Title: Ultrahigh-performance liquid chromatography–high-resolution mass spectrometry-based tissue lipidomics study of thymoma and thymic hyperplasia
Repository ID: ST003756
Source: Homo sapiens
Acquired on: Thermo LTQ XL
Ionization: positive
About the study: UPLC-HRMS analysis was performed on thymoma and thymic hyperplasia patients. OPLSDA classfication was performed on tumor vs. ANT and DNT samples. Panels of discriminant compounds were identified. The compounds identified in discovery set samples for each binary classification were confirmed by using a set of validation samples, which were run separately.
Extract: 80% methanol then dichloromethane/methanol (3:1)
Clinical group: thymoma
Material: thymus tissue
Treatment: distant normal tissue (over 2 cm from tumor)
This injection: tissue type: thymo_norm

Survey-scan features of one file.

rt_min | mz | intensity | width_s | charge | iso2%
8.42 | 121.122 | 1.2e5 | 9 | - | -
8.44 | 708.512 | 2.5e6 | 14 | 1 | 11
8.44 | 680.480 | 1.2e6 | 13 | 1 | 8
8.44 | 736.542 | 1.4e5 | 13 | 1 | 7
8.44 | 663.453 | 1.1e5 | 11 | 1 | 7
8.47 | 744.590 | 1.2e6 | 16 | 1 | 8
8.50 | 732.553 | 1.9e5 | 12 | 1 | -
8.54 | 770.606 | 6.2e5 | 14 | 1 | 8
8.57 | 132.101 | 9.8e4 | 20 | - | -
8.61 | 102.127 | 3.0e5 | 19 | 1 | -
8.61 | 118.086 | 9.6e4 | 23 | - | -
8.62 | 177.033 | 1.1e5 | 15 | - | -
8.69 | 583.576 | 2.9e5 | 7 | 1 | 4
8.72 | 538.519 | 1.1e6 | 12 | 1 | 4
8.72 | 814.557 | 2.2e5 | 15 | - | -
8.79 | 734.537 | 1.0e5 | 13 | 1 | -
8.80 | 735.594 | 1.0e5 | 10 | 1 | 16
8.82 | 734.571 | 2.2e7 | 15 | 1 | 11
8.85 | 731.608 | 3.8e6 | 16 | 1 | 6
8.85 | 734.600 | 1.2e5 | 17 | - | -
8.88 | 792.552 | 2.9e5 | 13 | 1 | -
8.89 | 760.561 | 1.5e5 | 6 | - | -
8.96 | 760.586 | 2.8e7 | 18 | 1 | 12
9.03 | 760.623 | 1.2e5 | 11 | 1 | 12
9.05 | 810.601 | 8.6e6 | 16 | 1 | 13
9.06 | 836.614 | 3.5e5 | 14 | 1 | 9
9.12 | 634.540 | 4.2e5 | 13 | 1 | 5
9.12 | 757.623 | 2.6e5 | 14 | 1 | 6
9.22 | 662.571 | 1.3e5 | 13 | 1 | 6
9.33 | 102.127 | 2.7e5 | 11 | 1 | -
9.42 | 813.617 | 2.0e5 | 17 | 1 | 3
9.47 | 786.631 | 1.0e5 | 9 | 1 | 14
9.48 | 787.603 | 1.0e7 | 18 | - | -
9.53 | 786.602 | 2.1e7 | 18 | - | -
9.53 | 788.606 | 2.9e6 | 18 | 1 | 1
9.62 | 748.585 | 3.5e5 | 18 | 1 | 5
9.64 | 718.538 | 1.1e6 | 17 | 1 | 7
9.70 | 768.555 | 4.7e6 | 15 | 1 | 12
9.70 | 794.566 | 1.7e5 | 15 | 1 | -
9.70 | 121.122 | 1.3e5 | 77 | - | -
9.81 | 102.127 | 2.7e5 | 14 | - | -
9.87 | 132.101 | 1.0e5 | 69 | - | -
9.87 | 118.086 | 1.0e5 | 52 | - | -
9.90 | 733.622 | 3.7e5 | 16 | 1 | 5
9.90 | 177.033 | 9.6e4 | 59 | - | -
9.92 | 102.127 | 2.6e5 | 4 | - | -
9.95 | 102.127 | 2.8e5 | 7 | - | -
9.97 | 132.101 | 9.7e4 | 22 | - | -
10.04 | 177.033 | 1.0e5 | 18 | - | -
10.09 | 836.615 | 1.1e5 | 13 | 1 | 5
10.13 | 102.127 | 2.4e5 | 5 | - | -
10.16 | 684.203 | 4.5e5 | 15 | 1 | 36
10.16 | 748.584 | 3.2e5 | 15 | 1 | 6
10.18 | 102.127 | 2.3e5 | 5 | - | -
10.19 | 121.122 | 1.2e5 | 4 | - | -
10.21 | 744.554 | 2.7e6 | 16 | 1 | 10
10.21 | 812.616 | 2.4e6 | 16 | 1 | 12
10.21 | 745.619 | 1.4e5 | 15 | 1 | 7
10.23 | 790.559 | 1.5e6 | 29 | 1 | 9
10.31 | 774.601 | 4.3e5 | 21 | 1 | 7
10.36 | 102.127 | 2.6e5 | 9 | - | -
10.36 | 118.086 | 9.7e4 | 20 | - | -
10.47 | 720.590 | 1.2e6 | 20 | 1 | 9
10.49 | 118.086 | 9.8e4 | 15 | - | -
10.54 | 746.606 | 1.3e6 | 23 | 1 | 9
10.54 | 102.127 | 2.8e5 | 16 | - | -
10.54 | 121.122 | 1.1e5 | 5 | - | -
10.61 | 102.127 | 2.8e5 | 4 | - | -
10.68 | 796.621 | 2.5e5 | 17 | 1 | 7
10.70 | 596.597 | 7.4e5 | 16 | 1 | 5
10.70 | 784.584 | 1.2e5 | 14 | 1 | 3
10.70 | 132.101 | 9.8e4 | 28 | - | -
10.71 | 118.086 | 1.0e5 | 11 | - | -
10.73 | 772.621 | 1.7e5 | 19 | 1 | -
10.75 | 102.127 | 3.0e5 | 7 | - | -
10.78 | 132.101 | 9.8e4 | 12 | - | -
10.82 | 794.568 | 1.0e5 | 14 | 1 | 6
10.86 | 177.033 | 1.1e5 | 40 | - | -
10.86 | 121.122 | 1.0e5 | 15 | - | -
10.87 | 102.127 | 3.1e5 | 4 | - | -
10.91 | 770.570 | 5.1e5 | 17 | 1 | 6
10.95 | 102.127 | 3.2e5 | 3 | - | -
10.95 | 177.033 | 1.0e5 | 9 | - | -
10.96 | 118.086 | 1.1e5 | 27 | - | -
10.96 | 121.122 | 1.1e5 | 7 | - | -
11.00 | 174.160 | 8.6e4 | 84 | - | -
11.02 | 102.127 | 3.3e5 | 13 | - | -
11.04 | 838.632 | 2.3e5 | 16 | 1 | 9
11.07 | 121.122 | 1.1e5 | 8 | - | -
11.09 | 177.033 | 1.0e5 | 6 | - | -
11.13 | 102.127 | 3.2e5 | 10 | - | -
11.13 | 132.101 | 9.1e4 | 14 | - | -
11.20 | 177.033 | 1.0e5 | 21 | - | -
11.24 | 772.621 | 3.1e5 | 20 | 1 | 6
11.26 | 638.570 | 5.9e5 | 17 | 1 | 6
11.27 | 760.584 | 1.3e5 | 16 | 1 | 4
11.29 | 610.540 | 7.1e5 | 17 | 1 | 6
11.35 | 121.122 | 1.0e5 | 7 | - | -
11.40 | 102.127 | 3.0e5 | 12 | - | -
11.42 | 636.556 | 8.9e5 | 17 | 1 | -
11.44 | 664.587 | 6.2e5 | 17 | 1 | 6
11.47 | 177.033 | 9.8e4 | 28 | - | -
11.51 | 102.127 | 3.1e5 | 12 | - | -
11.61 | 102.127 | 2.5e5 | 5 | - | -
11.67 | 762.601 | 2.9e6 | 20 | 1 | 10
11.67 | 566.549 | 1.5e5 | 14 | 1 | 3
11.67 | 121.122 | 1.1e5 | 19 | - | -
11.70 | 121.122 | 1.2e5 | 6 | - | -
11.72 | 102.127 | 2.3e5 | 4 | - | -
11.73 | 132.101 | 9.1e4 | 36 | - | -
11.75 | 759.639 | 2.3e6 | 20 | 1 | 10
11.77 | 796.583 | 2.1e5 | 15 | 1 | 7
11.85 | 788.617 | 6.3e6 | 21 | 1 | 13
11.85 | 811.668 | 1.4e6 | 21 | - | -
11.87 | 121.122 | 1.3e5 | 11 | - | -
11.88 | 102.127 | 2.1e5 | 6 | - | -
11.90 | 812.671 | 7.0e5 | 21 | 1 | 2
12.00 | 102.127 | 2.9e5 | 7 | - | -
12.02 | 785.654 | 9.7e5 | 22 | 1 | 7
12.05 | 177.033 | 1.0e5 | 7 | - | -
12.07 | 121.122 | 1.2e5 | 14 | - | -
12.12 | 102.127 | 3.1e5 | 7 | - | -
12.14 | 118.086 | 1.1e5 | 17 | - | -
12.16 | 814.631 | 3.6e5 | 24 | 1 | -
12.21 | 102.127 | 3.3e5 | 3 | - | -
12.21 | 132.101 | 9.5e4 | 9 | - | -
12.29 | 102.127 | 3.4e5 | 3 | - | -
12.34 | 102.127 | 3.5e5 | 8 | - | -
12.36 | 118.086 | 9.0e4 | 6 | - | -
12.43 | 102.127 | 3.6e5 | 8 | - | -
12.43 | 132.101 | 9.6e4 | 18 | - | -
12.43 | 174.160 | 9.2e4 | 98 | - | -
12.53 | 102.127 | 3.5e5 | 12 | - | -
12.53 | 177.033 | 1.0e5 | 22 | - | -
12.62 | 118.086 | 1.1e5 | 21 | - | -
12.66 | 118.086 | 9.8e4 | 15 | - | -
12.69 | 132.101 | 9.5e4 | 15 | - | -
12.71 | 121.122 | 1.1e5 | 21 | - | -
12.73 | 746.569 | 1.3e6 | 20 | 1 | 10
12.80 | 102.127 | 3.3e5 | 7 | - | -
12.88 | 102.127 | 3.5e5 | 7 | - | -
12.88 | 174.160 | 9.2e4 | 8 | - | -
12.91 | 102.127 | 3.2e5 | 6 | - | -
12.99 | 102.127 | 3.7e5 | 10 | - | -
12.99 | 118.086 | 1.1e5 | 56 | - | -
12.99 | 132.101 | 9.2e4 | 10 | - | -
13.17 | 132.101 | 9.1e4 | 13 | - | -
13.19 | 799.667 | 9.4e4 | 18 | 1 | -
13.23 | 102.127 | 3.8e5 | 16 | - | -
13.25 | 177.033 | 1.0e5 | 15 | - | -
13.38 | 132.101 | 9.3e4 | 16 | - | -
13.42 | 758.221 | 3.1e5 | 19 | 1 | 45
13.46 | 773.652 | 2.1e5 | 22 | 1 | 5
13.55 | 102.127 | 3.7e5 | 11 | - | -
13.57 | 174.160 | 9.2e4 | 10 | - | -
13.66 | 121.122 | 1.2e5 | 18 | - | -
13.75 | 102.127 | 3.2e5 | 4 | - | -
13.79 | 748.621 | 3.1e5 | 19 | 1 | 6
13.79 | 799.668 | 2.2e5 | 19 | 1 | 6
13.83 | 102.127 | 3.2e5 | 5 | - | -
13.83 | 118.086 | 9.3e4 | 4 | - | -
13.84 | 121.122 | 1.2e5 | 5 | - | -
13.86 | 102.127 | 3.4e5 | 8 | - | -
13.88 | 132.101 | 9.3e4 | 14 | - | -
13.93 | 640.586 | 3.6e5 | 12 | 1 | 5
13.93 | 774.637 | 1.7e5 | 12 | 1 | 6
13.93 | 121.122 | 1.5e5 | 5 | - | -
13.95 | 612.556 | 4.8e5 | 11 | 1 | 4
13.95 | 174.160 | 9.6e4 | 41 | - | -
14.00 | 177.033 | 1.0e5 | 19 | - | -
14.00 | 118.086 | 1.0e5 | 11 | - | -
14.00 | 429.404 | 9.5e4 | 138 | 1 | -
14.02 | 638.571 | 6.5e5 | 10 | 1 | -
14.02 | 624.628 | 4.5e5 | 12 | 1 | 5
14.02 | 666.602 | 4.1e5 | 10 | 1 | 5
14.02 | 102.127 | 3.5e5 | 7 | - | -
14.14 | 578.586 | 3.3e5 | 8 | 1 | 3
14.14 | 623.644 | 1.0e5 | 7 | 1 | 5
14.14 | 436.341 | 1.0e5 | 127 | - | -
14.16 | 102.127 | 3.6e5 | 22 | - | -
14.26 | 132.101 | 1.1e5 | 15 | - | -
14.28 | 813.685 | 1.1e7 | 10 | 1 | 15
14.31 | 790.631 | 2.0e5 | 7 | 1 | 8
14.33 | 816.645 | 1.7e5 | 11 | 1 | 11
14.35 | 121.122 | 2.5e5 | 10 | - | -
14.38 | 787.670 | 1.3e7 | 9 | 1 | 13
14.38 | 647.458 | 1.8e5 | 7 | 1 | 5
14.38 | 594.580 | 9.3e4 | 7 | 1 | -
14.39 | 646.612 | 2.4e5 | 8 | 1 | -
14.39 | 839.697 | 1.1e5 | 8 | 1 | 11
14.44 | 620.597 | 3.4e5 | 7 | 1 | 3
14.44 | 606.617 | 1.8e5 | 7 | 1 | 5
14.44 | 177.033 | 1.3e5 | 26 | - | -
14.47 | 102.127 | 3.1e5 | 5 | - | -
14.47 | 504.512 | 1.5e5 | 11 | 1 | 3
14.49 | 102.127 | 3.7e5 | 8 | - | -
14.51 | 622.612 | 1.1e5 | 7 | 1 | -
14.56 | 777.781 | 3.4e5 | 8 | 1 | 7
14.56 | 648.628 | 2.9e5 | 13 | 1 | 5
14.56 | 810.681 | 2.2e5 | 6 | 1 | 9
14.57 | 121.122 | 2.6e5 | 6 | - | -
14.57 | 774.600 | 1.2e5 | 6 | 1 | 7
14.59 | 102.127 | 3.7e5 | 7 | - | -
14.59 | 803.795 | 1.7e5 | 15 | 1 | 9
14.62 | 784.666 | 2.7e5 | 6 | 1 | 7
14.64 | 815.699 | 4.6e5 | 8 | 1 | 6
14.67 | 794.686 | 2.4e5 | 9 | 1 | 7
14.67 | 609.628 | 1.5e5 | 8 | 1 | 5
14.67 | 766.655 | 1.3e5 | 9 | 1 | 15
14.69 | 789.685 | 4.8e5 | 7 | 1 | 5
14.69 | 532.544 | 2.7e5 | 11 | 1 | 3
14.69 | 820.701 | 1.7e5 | 9 | 1 | 10
14.71 | 832.240 | 4.2e5 | 6 | 1 | 58
14.71 | 102.127 | 3.6e5 | 4 | - | -
14.71 | 792.670 | 9.9e4 | 9 | 1 | -
14.74 | 121.122 | 2.6e5 | 5 | - | -
14.77 | 801.685 | 3.0e6 | 8 | 1 | 13
14.77 | 102.127 | 3.4e5 | 6 | - | -
14.81 | 634.612 | 1.0e5 | 6 | 1 | -
14.84 | 102.127 | 3.4e5 | 6 | - | -
14.84 | 614.571 | 2.8e5 | 7 | 1 | 4
14.84 | 642.602 | 2.2e5 | 7 | 1 | 4
14.87 | 640.586 | 1.8e5 | 6 | 1 | -
14.91 | 121.122 | 3.2e5 | 7 | - | -
14.93 | 632.633 | 2.1e5 | 6 | 1 | 4
14.93 | 1136.802 | 9.6e4 | 6 | 1 | 23
14.94 | 102.127 | 3.9e5 | 12 | - | -
14.96 | 606.617 | 5.7e5 | 7 | 1 | 5
14.96 | 177.033 | 1.4e5 | 55 | - | -
14.98 | 930.775 | 1.9e5 | 10 | 1 | -
14.98 | 651.675 | 1.5e5 | 5 | 1 | 5
14.98 | 932.789 | 1.0e5 | 11 | 1 | -
14.99 | 118.086 | 1.2e5 | 74 | 1 | -
14.99 | 958.805 | 8.9e4 | 8 | 1 | -
15.01 | 772.273 | 1.0e5 | 13 | 1 | 32
15.03 | 841.714 | 2.4e5 | 7 | 1 | 8
15.04 | 648.629 | 6.4e5 | 11 | 1 | 6
15.04 | 693.686 | 1.4e5 | 10 | 1 | 7
15.08 | 815.701 | 1.0e7 | 8 | 1 | 15
15.09 | 622.613 | 4.6e5 | 7 | 1 | 5
15.11 | 121.122 | 3.6e5 | 14 | - | -
15.14 | 805.813 | 9.6e5 | 9 | 1 | 9
15.17 | 532.544 | 4.6e5 | 10 | 1 | 3
15.17 | 637.659 | 1.8e5 | 10 | 1 | 5
15.17 | 268.300 | 1.3e5 | 11 | 1 | -
15.17 | 650.643 | 1.3e5 | 7 | 1 | 6
15.21 | 102.127 | 4.1e5 | 7 | - | -
15.21 | 906.258 | 1.0e5 | 5 | 1 | 52
15.24 | 812.697 | 2.1e5 | 6 | 1 | 8
15.24 | 132.101 | 1.2e5 | 58 | - | -
15.27 | 102.127 | 4.3e5 | 12 | - | -
15.29 | 817.714 | 2.3e5 | 6 | 1 | 7
15.34 | 932.791 | 4.0e5 | 11 | 1 | -
15.34 | 904.760 | 2.2e5 | 9 | 1 | -
15.34 | 829.714 | 1.8e5 | 12 | 1 | 9
15.34 | 906.774 | 1.3e5 | 11 | 1 | 13
15.36 | 958.806 | 1.7e5 | 11 | 1 | -
15.36 | 930.775 | 1.6e5 | 11 | 1 | -
15.36 | 636.628 | 1.1e5 | 6 | 1 | 5
15.37 | 960.820 | 1.1e5 | 11 | 1 | -
15.39 | 121.122 | 4.1e5 | 16 | - | -
15.39 | 888.764 | 1.9e5 | 12 | 1 | -
15.41 | 942.810 | 1.5e5 | 11 | 1 | 14
15.42 | 642.602 | 2.7e5 | 8 | 1 | 6
15.42 | 670.633 | 1.2e5 | 7 | 1 | 6
15.44 | 914.780 | 3.0e5 | 13 | 1 | -
15.44 | 118.086 | 1.2e5 | 4 | - | -
15.44 | 886.748 | 1.0e5 | 13 | - | -
15.46 | 102.127 | 4.3e5 | 5 | - | -
15.49 | 177.033 | 1.4e5 | 47 | - | -
15.51 | 846.292 | 2.5e5 | 7 | 1 | 49
15.51 | 634.649 | 1.8e5 | 6 | 1 | 4
15.52 | 102.127 | 4.4e5 | 5 | - | -
15.54 | 940.795 | 1.2e5 | 13 | 1 | -
15.58 | 833.843 | 1.8e5 | 7 | 1 | 9
15.58 | 118.086 | 1.3e5 | 34 | - | -
15.58 | 132.101 | 1.3e5 | 27 | - | -
15.59 | 843.731 | 1.7e5 | 6 | 1 | 8
15.61 | 650.644 | 4.2e5 | 6 | 1 | 5
15.71 | 121.122 | 4.1e5 | 12 | - | -
15.73 | 918.810 | 3.2e5 | 13 | 1 | -
15.73 | 890.780 | 2.9e5 | 12 | 1 | -
15.74 | 944.826 | 1.9e5 | 12 | 1 | -
15.76 | 916.796 | 5.5e5 | 13 | 1 | -
15.76 | 888.765 | 2.5e5 | 13 | 1 | -
15.76 | 914.780 | 1.7e5 | 12 | 1 | 2
15.85 | 942.811 | 2.0e5 | 12 | 1 | -
15.86 | 920.311 | 2.9e5 | 7 | 1 | 64
15.88 | 121.122 | 4.1e5 | 14 | - | -
15.91 | 102.127 | 4.6e5 | 5 | - | -
15.93 | 738.659 | 1.1e5 | 7 | 1 | 3
15.93 | 920.825 | 8.8e4 | 15 | 1 | 17
15.96 | 764.676 | 2.7e5 | 7 | 1 | 3
15.96 | 792.706 | 2.3e5 | 7 | 1 | 7
15.98 | 790.691 | 2.1e5 | 10 | 1 | -
16.01 | 816.707 | 4.0e5 | 7 | 1 | -
16.01 | 844.738 | 2.9e5 | 7 | 1 | 9
16.01 | 892.795 | 1.0e5 | 15 | 1 | -
16.06 | 102.127 | 4.7e5 | 10 | - | -
16.08 | 842.723 | 2.8e5 | 7 | 1 | -
16.08 | 870.753 | 1.8e5 | 7 | 1 | 9
16.12 | 121.122 | 4.8e5 | 19 | - | -
16.13 | 868.739 | 4.3e5 | 9 | 1 | -
16.13 | 132.101 | 1.4e5 | 17 | - | -
16.13 | 118.086 | 1.3e5 | 4 | - | -
16.15 | 894.756 | 1.3e6 | 7 | 1 | -
16.15 | 922.786 | 7.5e5 | 7 | 1 | 14
16.15 | 994.329 | 1.4e5 | 8 | 1 | 72
16.20 | 177.033 | 1.2e5 | 31 | - | -
16.22 | 778.691 | 8.9e4 | 12 | 1 | 4
16.23 | 102.127 | 4.9e5 | 4 | 1 | -
16.23 | 103.111 | 1.0e5 | 104 | - | -
16.30 | 102.127 | 4.6e5 | 4 | - | -
16.30 | 766.692 | 4.0e5 | 8 | 1 | 14
16.30 | 740.675 | 1.0e5 | 7 | 1 | 7
16.33 | 792.709 | 9.4e5 | 8 | 1 | -
16.33 | 820.737 | 6.9e5 | 6 | 1 | 6
16.33 | 102.127 | 4.6e5 | 7 | - | -
16.33 | 132.101 | 1.2e5 | 6 | - | -
16.35 | 818.724 | 1.4e6 | 9 | 1 | -
16.38 | 844.740 | 2.2e6 | 8 | 1 | -
16.38 | 872.766 | 1.3e6 | 10 | 1 | 7
16.38 | 121.122 | 5.3e5 | 10 | - | -
16.42 | 785.785 | 2.1e5 | 8 | 1 | 9
16.43 | 896.772 | 6.0e6 | 7 | 1 | -
16.43 | 924.802 | 1.8e6 | 9 | 1 | 17
16.43 | 102.757 | 1.0e5 | 9 | - | -
16.45 | 870.756 | 4.3e6 | 9 | 1 | -
16.45 | 102.127 | 3.8e5 | 5 | - | -
16.46 | 920.769 | 4.0e5 | 6 | 1 | -
16.46 | 946.784 | 1.9e5 | 6 | 1 | -
16.48 | 811.801 | 2.1e5 | 10 | 1 | 10
16.50 | 102.127 | 4.8e5 | 7 | - | -
16.51 | 780.707 | 2.6e5 | 11 | 1 | 5
16.54 | 858.755 | 2.8e5 | 7 | 1 | 25
16.54 | 808.738 | 1.2e5 | 8 | 1 | 8
16.54 | 886.784 | 1.1e5 | 7 | 1 | 14
16.56 | 884.770 | 1.8e5 | 6 | 1 | -
16.56 | 832.738 | 1.6e5 | 10 | 1 | -
16.56 | 103.111 | 1.3e5 | 30 | 1 | -
16.58 | 950.816 | 3.4e5 | 5 | 1 | 11
16.58 | 806.723 | 3.3e5 | 11 | 1 | -
16.58 | 948.800 | 2.4e5 | 7 | 1 | -
16.58 | 834.753 | 1.7e5 | 8 | 1 | 8
16.59 | 922.787 | 8.4e5 | 6 | 1 | -
16.59 | 102.127 | 4.8e5 | 10 | - | -
16.64 | 768.707 | 1.9e5 | 8 | 1 | 10
16.66 | 794.724 | 1.1e6 | 8 | 1 | 10
16.66 | 100.090 | 1.4e5 | 3 | - | -
16.66 | 876.789 | 1.3e5 | 7 | 1 | -
16.69 | 846.757 | 7.9e6 | 7 | 1 | 25
16.69 | 820.740 | 3.6e6 | 7 | 1 | 19
16.70 | 898.786 | 1.7e7 | 7 | 1 | -
16.72 | 872.772 | 2.5e7 | 7 | 1 | 22
16.72 | 926.816 | 2.2e6 | 9 | 1 | 14
16.72 | 100.090 | 3.7e5 | 7 | - | -
16.72 | 100.202 | 1.3e5 | 7 | - | -
16.72 | 102.981 | 1.1e5 | 9 | - | -
16.73 | 898.824 | 1.2e5 | 6 | 1 | 41
16.75 | 922.783 | 4.0e5 | 6 | 1 | 3
16.75 | 948.798 | 1.9e5 | 5 | 1 | -
16.75 | 877.723 | 9.0e4 | 9 | 1 | -
16.76 | 121.122 | 6.8e5 | 16 | - | -
16.76 | 813.817 | 3.5e5 | 7 | 1 | 13
16.78 | 103.111 | 1.4e5 | 8 | - | -
16.83 | 782.722 | 1.6e5 | 9 | 1 | 10
16.84 | 860.771 | 1.0e6 | 7 | 1 | 29
16.84 | 102.127 | 5.2e5 | 7 | 1 | -
16.84 | 950.816 | 3.5e5 | 7 | 1 | -
16.84 | 118.086 | 1.4e5 | 32 | - | -
16.86 | 924.801 | 1.1e6 | 11 | 1 | -
16.86 | 834.755 | 7.3e5 | 9 | 1 | 28
16.86 | 886.786 | 7.2e5 | 7 | 1 | -
16.86 | 808.739 | 5.9e5 | 9 | 1 | 9
16.86 | 952.830 | 3.0e5 | 6 | 1 | -
16.86 | 914.815 | 1.7e5 | 7 | 1 | 14
16.92 | 102.127 | 5.0e5 | 15 | - | -
16.94 | 100.202 | 2.9e5 | 3 | - | -
16.94 | 878.806 | 1.0e5 | 11 | - | -
16.97 | 822.755 | 3.4e6 | 8 | 1 | 13
16.97 | 874.843 | 8.7e4 | 3 | 1 | -
16.98 | 900.802 | 2.0e7 | 7 | 1 | -
16.98 | 100.090 | 1.2e6 | 7 | 3 | -
16.98 | 121.122 | 7.8e5 | 17 | - | -
16.98 | 100.202 | 7.7e5 | 6 | - | -
16.98 | 796.738 | 3.2e5 | 12 | 1 | 13
17.00 | 874.787 | 3.9e7 | 7 | 1 | 22
17.00 | 848.772 | 1.1e7 | 8 | 1 | 19
17.00 | 928.831 | 1.8e6 | 11 | - | -
17.00 | 100.314 | 4.4e5 | 8 | - | -
17.00 | 930.836 | 2.4e5 | 11 | 1 | 5
17.01 | 875.748 | 1.3e5 | 6 | 1 | -
17.01 | 900.758 | 1.0e5 | 7 | 1 | 20
17.01 | 103.205 | 9.5e4 | 11 | - | -
17.03 | 926.815 | 7.7e5 | 11 | 1 | -
17.03 | 879.738 | 8.9e4 | 10 | 1 | 20
17.04 | 929.834 | 1.0e6 | 11 | - | -
17.06 | 121.122 | 7.8e5 | 5 | - | -
17.06 | 103.111 | 1.5e5 | 13 | - | -
17.09 | 121.122 | 6.8e5 | 7 | - | -
